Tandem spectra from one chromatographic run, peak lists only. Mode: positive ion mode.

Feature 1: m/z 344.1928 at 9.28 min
```text
[311.222, 5]
[261.113, 6]
[164.079, 28]
[163.075, 100]
[106.038, 11]
[105.032, 52]
[91.055, 5]
```

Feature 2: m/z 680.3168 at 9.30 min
```text
[677.625, 2]
[367.140, 3]
[366.138, 19]
[365.136, 100]
[339.110, 4]
[338.109, 9]
[337.106, 40]
```

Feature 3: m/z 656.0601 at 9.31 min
```text
[654.510, 21]
[385.797, 30]
[339.112, 34]
[338.107, 41]
[337.103, 49]
[299.243, 28]
[298.738, 36]
[289.238, 31]
[288.203, 22]
[270.221, 19]
[269.720, 35]
[233.171, 32]
[231.193, 51]
[175.137, 22]
[174.158, 23]
[173.154, 100]
[117.091, 29]
[115.114, 68]
```

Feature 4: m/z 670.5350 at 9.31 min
```text
[668.994, 5]
[668.492, 14]
[667.991, 60]
[667.490, 100]
[667.207, 2]
[666.988, 57]
[666.843, 3]
[659.472, 6]
[658.980, 3]
[658.476, 4]
[369.265, 2]
[365.137, 3]
[243.174, 4]
[231.199, 5]
[214.156, 4]
[173.154, 6]
[117.091, 3]
[115.114, 3]
```

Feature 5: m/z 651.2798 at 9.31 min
```text
[565.850, 5]
[480.391, 8]
[379.246, 8]
[361.240, 6]
[339.106, 11]
[338.106, 41]
[337.105, 100]
[291.204, 7]
[289.757, 4]
[261.190, 5]
[233.180, 4]
[215.160, 4]
[195.100, 5]
[175.132, 7]
[173.157, 5]
[146.026, 4]
[121.103, 5]
[115.111, 5]
```

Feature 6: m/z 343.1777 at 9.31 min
```text
[341.398, 7]
[341.258, 11]
[341.109, 8]
[327.210, 4]
[325.205, 6]
[304.076, 6]
[164.081, 14]
[163.076, 100]
[107.969, 6]
[106.038, 5]
[105.033, 42]
```

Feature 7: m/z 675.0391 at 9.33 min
```text
[673.502, 3]
[672.971, 3]
[672.500, 3]
[671.979, 4]
[671.490, 3]
[414.295, 3]
[394.415, 2]
[393.257, 3]
[366.142, 7]
[365.136, 100]
[338.101, 3]
[338.017, 2]
[337.105, 49]
[327.248, 3]
[284.265, 3]
[283.265, 6]
[218.078, 2]
[139.912, 2]
```

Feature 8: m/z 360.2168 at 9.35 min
```text
[164.077, 16]
[163.075, 100]
[106.036, 4]
[105.033, 32]
```

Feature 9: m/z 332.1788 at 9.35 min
```text
[297.192, 5]
[295.184, 5]
[269.885, 4]
[249.082, 5]
[209.115, 4]
[193.122, 5]
[150.061, 16]
[149.060, 100]
[129.985, 4]
[107.037, 6]
[106.038, 5]
[105.034, 36]
```

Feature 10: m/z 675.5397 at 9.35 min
```text
[366.139, 15]
[365.136, 100]
[338.108, 3]
[337.105, 41]
[283.263, 2]
```

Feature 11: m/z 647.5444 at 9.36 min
```text
[645.497, 4]
[644.969, 3]
[417.205, 4]
[411.364, 3]
[368.289, 3]
[365.134, 6]
[338.108, 14]
[337.105, 100]
[333.173, 4]
[292.298, 4]
[282.279, 3]
[243.938, 4]
[243.162, 3]
[242.920, 3]
[233.173, 4]
[175.132, 3]
[159.135, 3]
[115.114, 8]
```

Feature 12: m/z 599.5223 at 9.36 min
```text
[545.376, 6]
[413.371, 10]
[412.364, 26]
[411.451, 6]
[411.361, 100]
[365.135, 19]
[318.184, 7]
[295.189, 9]
[293.301, 7]
[253.219, 7]
[251.157, 7]
[250.134, 6]
[195.109, 6]
[172.121, 7]
[165.096, 6]
[153.119, 7]
[144.092, 6]
[143.110, 7]
```

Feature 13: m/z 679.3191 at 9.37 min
```text
[367.141, 2]
[366.138, 24]
[365.137, 100]
[338.107, 12]
[337.105, 35]
```

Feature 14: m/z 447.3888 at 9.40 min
```text
[445.323, 7]
[423.278, 7]
[406.241, 8]
[366.139, 6]
[365.131, 22]
[362.897, 8]
[277.919, 16]
[276.881, 7]
[242.930, 7]
[222.152, 7]
[214.960, 7]
[195.123, 8]
[167.035, 26]
[150.027, 6]
[149.024, 100]
[141.165, 21]
[133.079, 6]
[121.030, 13]
```

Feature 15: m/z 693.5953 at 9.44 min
```text
[691.745, 52]
[691.572, 60]
[691.259, 54]
[687.994, 56]
[685.022, 73]
[664.124, 60]
[576.861, 62]
[385.811, 54]
[382.111, 100]
[381.110, 71]
[365.135, 56]
[353.072, 69]
[308.296, 54]
[297.270, 54]
[291.224, 65]
[226.954, 52]
[167.108, 52]
[157.097, 50]
```

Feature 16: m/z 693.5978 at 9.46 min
```text
[691.448, 23]
[690.507, 30]
[688.512, 34]
[687.235, 25]
[686.037, 28]
[685.518, 60]
[685.028, 58]
[616.445, 23]
[381.111, 100]
[365.138, 38]
[337.272, 24]
[289.242, 34]
[255.227, 59]
[243.178, 24]
[173.152, 44]
[159.138, 37]
[153.133, 23]
[117.092, 29]
```

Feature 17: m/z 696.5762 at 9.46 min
```text
[695.033, 10]
[694.538, 37]
[694.031, 88]
[693.530, 100]
[685.515, 9]
[685.019, 19]
[621.421, 9]
[381.110, 8]
[374.258, 7]
[327.763, 13]
[309.282, 9]
[289.234, 8]
[283.262, 14]
[255.162, 9]
[231.197, 10]
[173.155, 28]
[115.111, 11]
[111.086, 7]
```

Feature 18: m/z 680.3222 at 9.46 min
```text
[367.142, 3]
[366.139, 22]
[365.135, 100]
[338.107, 8]
[337.107, 53]
[327.076, 2]
[255.238, 2]
[173.155, 3]
[117.093, 3]
```

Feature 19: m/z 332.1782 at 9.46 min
```text
[279.198, 4]
[267.175, 3]
[266.941, 3]
[261.177, 3]
[181.963, 4]
[171.128, 4]
[161.984, 3]
[151.093, 4]
[151.062, 5]
[150.064, 15]
[149.060, 100]
[148.955, 4]
[106.035, 8]
[105.033, 39]
```

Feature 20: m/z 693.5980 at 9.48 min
```text
[688.510, 17]
[686.028, 39]
[685.519, 100]
[685.022, 61]
[464.352, 16]
[381.112, 18]
[353.074, 20]
[347.280, 37]
[249.201, 23]
[243.181, 17]
[231.196, 28]
[214.159, 18]
[175.134, 22]
[173.154, 72]
[117.090, 30]
[115.112, 78]
[108.091, 19]
[107.965, 18]
```

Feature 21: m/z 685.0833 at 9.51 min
```text
[683.518, 18]
[683.030, 19]
[682.554, 23]
[681.547, 28]
[367.140, 19]
[356.782, 17]
[338.109, 29]
[337.104, 22]
[330.240, 27]
[327.755, 22]
[298.738, 21]
[289.236, 20]
[270.220, 40]
[241.199, 21]
[231.190, 45]
[173.153, 100]
[117.089, 17]
[115.110, 17]
```

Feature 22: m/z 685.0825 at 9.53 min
```text
[683.526, 59]
[682.198, 33]
[677.162, 29]
[503.353, 27]
[424.325, 36]
[385.800, 27]
[367.138, 55]
[366.142, 100]
[365.134, 39]
[299.233, 27]
[298.744, 43]
[289.236, 35]
[269.719, 64]
[243.181, 30]
[233.177, 42]
[231.196, 57]
[173.153, 98]
[117.091, 39]
```

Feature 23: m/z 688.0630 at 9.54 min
```text
[686.507, 22]
[686.012, 31]
[685.515, 68]
[685.444, 15]
[685.015, 100]
[684.829, 15]
[684.483, 15]
[356.779, 18]
[327.769, 26]
[301.723, 18]
[299.740, 17]
[298.742, 15]
[290.221, 15]
[272.201, 15]
[233.175, 21]
[231.196, 36]
[173.152, 44]
[117.092, 16]
```

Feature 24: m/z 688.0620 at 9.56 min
```text
[686.503, 53]
[686.026, 61]
[685.518, 69]
[685.017, 100]
[559.940, 21]
[480.388, 24]
[337.108, 23]
[298.739, 24]
[289.239, 43]
[272.698, 25]
[272.195, 34]
[269.721, 28]
[261.110, 20]
[243.177, 35]
[233.176, 30]
[231.195, 45]
[173.153, 77]
[117.090, 33]
```

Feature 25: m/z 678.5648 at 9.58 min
```text
[676.475, 2]
[366.139, 21]
[365.137, 100]
[338.110, 10]
[337.105, 48]
```

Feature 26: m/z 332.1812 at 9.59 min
```text
[280.202, 4]
[259.868, 4]
[205.086, 5]
[150.063, 24]
[149.060, 100]
[133.086, 4]
[105.034, 26]
[104.124, 4]
```

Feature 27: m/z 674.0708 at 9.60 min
```text
[672.494, 20]
[672.035, 11]
[671.837, 11]
[671.780, 11]
[671.503, 20]
[423.376, 11]
[365.135, 100]
[338.106, 10]
[337.103, 47]
[325.011, 9]
[309.278, 31]
[283.262, 25]
[281.245, 15]
[255.233, 13]
[233.075, 10]
[178.116, 10]
[159.128, 9]
[95.086, 9]
```

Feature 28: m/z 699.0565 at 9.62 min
```text
[697.511, 30]
[697.009, 50]
[696.511, 74]
[696.415, 4]
[696.307, 4]
[696.008, 100]
[695.032, 4]
[688.485, 4]
[687.486, 4]
[381.113, 6]
[343.152, 3]
[311.211, 4]
[309.282, 8]
[231.192, 8]
[173.151, 4]
[163.080, 6]
[115.110, 6]
[115.076, 3]
```

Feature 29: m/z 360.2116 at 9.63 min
```text
[164.079, 13]
[163.076, 100]
[105.033, 20]
```

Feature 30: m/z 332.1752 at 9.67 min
```text
[295.191, 3]
[265.971, 3]
[249.924, 5]
[209.114, 7]
[150.063, 28]
[149.060, 100]
[141.119, 4]
[108.091, 4]
[107.969, 4]
[106.037, 7]
[105.034, 28]
```

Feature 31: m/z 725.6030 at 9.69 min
```text
[724.060, 44]
[723.557, 42]
[723.053, 98]
[722.551, 100]
[714.528, 12]
[685.440, 12]
[446.309, 11]
[381.109, 22]
[337.098, 16]
[311.223, 12]
[299.238, 11]
[283.261, 12]
[221.139, 14]
[175.135, 16]
[173.156, 19]
[117.090, 15]
[115.112, 14]
[96.921, 11]
```

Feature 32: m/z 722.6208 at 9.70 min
```text
[720.632, 59]
[720.540, 37]
[720.007, 27]
[719.156, 26]
[714.539, 43]
[714.036, 56]
[641.474, 33]
[382.120, 41]
[381.110, 82]
[366.300, 22]
[291.197, 23]
[283.262, 100]
[261.212, 24]
[233.174, 71]
[231.197, 24]
[173.152, 59]
[117.094, 33]
[115.110, 40]
```

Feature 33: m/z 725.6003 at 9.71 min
```text
[724.052, 21]
[723.552, 45]
[723.470, 6]
[723.053, 97]
[722.554, 100]
[721.608, 6]
[714.049, 10]
[641.451, 5]
[485.332, 5]
[387.273, 6]
[382.110, 5]
[381.112, 14]
[289.232, 8]
[284.261, 6]
[241.200, 7]
[173.155, 11]
[117.088, 12]
[115.111, 6]
```

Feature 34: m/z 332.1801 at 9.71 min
```text
[295.185, 3]
[275.163, 3]
[151.067, 6]
[150.064, 13]
[149.058, 100]
[144.080, 5]
[137.093, 3]
[105.034, 24]
```

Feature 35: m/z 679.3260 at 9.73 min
```text
[367.143, 5]
[366.139, 16]
[365.135, 100]
[339.106, 4]
[338.108, 10]
[337.106, 52]
[283.261, 3]
[233.175, 3]
```

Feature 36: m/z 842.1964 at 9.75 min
```text
[840.627, 35]
[840.486, 15]
[840.136, 26]
[839.636, 96]
[839.140, 100]
[838.635, 63]
[473.890, 10]
[298.750, 12]
[297.093, 10]
[290.248, 16]
[233.172, 25]
[231.194, 14]
[174.155, 17]
[173.154, 22]
[133.089, 10]
[116.115, 18]
[115.111, 24]
[115.041, 11]
```

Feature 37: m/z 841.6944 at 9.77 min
```text
[840.132, 22]
[839.637, 76]
[839.514, 13]
[839.138, 71]
[838.638, 100]
[547.356, 8]
[343.220, 7]
[297.281, 10]
[269.712, 7]
[231.195, 10]
[228.210, 8]
[227.209, 7]
[221.219, 7]
[175.160, 10]
[174.117, 7]
[173.154, 21]
[117.092, 11]
[115.111, 15]
```

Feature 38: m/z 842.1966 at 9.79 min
```text
[840.631, 21]
[840.458, 10]
[840.221, 8]
[840.143, 37]
[839.634, 74]
[839.259, 8]
[839.140, 85]
[838.758, 8]
[838.633, 100]
[830.108, 8]
[487.318, 8]
[243.940, 8]
[231.196, 16]
[173.154, 35]
[157.126, 8]
[133.088, 9]
[117.088, 16]
[115.112, 13]
```

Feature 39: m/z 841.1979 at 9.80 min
```text
[839.636, 53]
[839.138, 100]
[838.636, 68]
[830.160, 8]
[701.812, 6]
[447.297, 6]
[365.142, 7]
[331.206, 7]
[291.231, 6]
[283.966, 7]
[233.176, 10]
[231.192, 8]
[226.954, 6]
[174.140, 6]
[173.154, 18]
[159.139, 10]
[117.091, 19]
[115.113, 7]
```

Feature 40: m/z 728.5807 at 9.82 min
```text
[726.549, 23]
[726.032, 68]
[725.530, 100]
[725.026, 81]
[717.501, 20]
[717.020, 17]
[680.461, 18]
[388.281, 15]
[330.237, 17]
[301.716, 35]
[272.197, 19]
[243.176, 41]
[231.194, 31]
[214.155, 56]
[185.135, 19]
[173.154, 40]
[115.111, 26]
[115.075, 20]
```

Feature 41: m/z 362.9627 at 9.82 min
```text
[357.416, 4]
[344.157, 3]
[343.152, 3]
[296.877, 3]
[294.058, 3]
[263.257, 3]
[243.093, 3]
[227.956, 3]
[226.953, 18]
[165.077, 3]
[164.862, 4]
[164.078, 26]
[163.075, 100]
[163.001, 3]
[158.963, 5]
[107.968, 2]
[106.034, 6]
[105.034, 20]
```

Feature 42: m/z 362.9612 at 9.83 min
```text
[326.318, 8]
[302.055, 8]
[255.226, 7]
[243.102, 6]
[226.951, 5]
[221.113, 7]
[208.896, 9]
[196.862, 7]
[165.080, 10]
[164.080, 42]
[163.077, 100]
[162.897, 8]
[158.966, 28]
[120.066, 7]
[110.082, 7]
[106.035, 7]
[105.034, 32]
```

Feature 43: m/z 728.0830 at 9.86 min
```text
[726.583, 13]
[726.531, 27]
[726.032, 55]
[725.530, 96]
[725.029, 100]
[724.553, 6]
[716.505, 8]
[495.715, 6]
[382.105, 6]
[369.262, 5]
[337.113, 9]
[331.224, 5]
[323.297, 6]
[311.220, 6]
[231.198, 7]
[173.155, 7]
[117.092, 7]
[115.110, 8]
```

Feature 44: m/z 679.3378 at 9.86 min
```text
[625.373, 2]
[536.388, 3]
[526.702, 3]
[504.934, 2]
[481.350, 3]
[459.873, 2]
[367.144, 4]
[366.139, 34]
[365.136, 100]
[338.111, 10]
[337.104, 64]
[294.938, 2]
[283.263, 4]
[274.086, 3]
[265.961, 2]
[226.948, 3]
[211.011, 2]
[173.157, 2]
```

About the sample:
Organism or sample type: Homo sapiens
MS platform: maXis
Sample: material: skin swab
Dataset: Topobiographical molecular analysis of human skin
